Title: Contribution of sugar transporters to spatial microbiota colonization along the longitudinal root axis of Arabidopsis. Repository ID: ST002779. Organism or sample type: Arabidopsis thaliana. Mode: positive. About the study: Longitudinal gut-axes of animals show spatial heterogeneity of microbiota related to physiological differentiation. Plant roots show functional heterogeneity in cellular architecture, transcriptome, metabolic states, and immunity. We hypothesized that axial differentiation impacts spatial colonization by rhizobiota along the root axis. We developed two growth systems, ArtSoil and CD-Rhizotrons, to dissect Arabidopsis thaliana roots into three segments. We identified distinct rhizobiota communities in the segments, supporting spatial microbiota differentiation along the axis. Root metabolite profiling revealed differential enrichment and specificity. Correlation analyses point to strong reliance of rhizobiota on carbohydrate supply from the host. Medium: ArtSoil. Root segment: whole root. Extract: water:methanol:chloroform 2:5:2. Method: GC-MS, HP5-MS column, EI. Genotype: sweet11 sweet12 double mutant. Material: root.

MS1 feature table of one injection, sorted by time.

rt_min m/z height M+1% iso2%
8.65 217.1 6.9e3 - -
8.66 101.0 8.4e3 - -
8.66 293.1 4.8e3 31 -
8.66 215.0 2.8e3 21 -
8.66 87.0 2.0e4 - -
8.66 180.0 1.6e4 - -
8.66 104.0 1.5e4 - -
8.66 175.0 1.3e4 - -
8.66 161.0 1.1e4 - -
8.66 164.0 7.1e3 - -
8.66 162.0 3.1e3 - -
8.66 311.0 2.8e3 - -
8.66 197.0 2.4e4 15 -
8.66 61.0 2.2e4 9 12
8.66 178.0 1.9e4 - -
8.66 107.0 1.9e4 13 25
8.66 145.0 1.7e4 - -
8.66 116.0 1.7e4 - -
8.66 120.0 1.5e4 - -
8.66 297.2 1.5e4 - -
8.66 176.0 1.0e4 - -
8.66 91.0 8.8e3 - -
8.66 102.0 7.4e3 - -
8.66 106.0 6.6e3 - -
8.66 143.0 4.5e3 - -
8.66 88.0 4.0e3 - -
8.66 96.0 3.9e3 - -
8.66 93.0 3.2e3 - -
8.66 312.1 2.9e3 - -
8.67 239.0 2.0e4 26 25
8.67 89.0 1.5e4 - -
8.67 387.1 1.2e4 33 21
8.67 89.8 7.6e3 - -
8.67 237.0 6.3e3 26 -
8.67 252.0 4.8e3 - -
8.67 295.1 3.2e3 - -
8.71 110.0 4.0e3 - -
8.71 224.1 3.9e3 - -
8.71 238.0 2.9e3 - -
8.71 254.1 3.8e3 - -
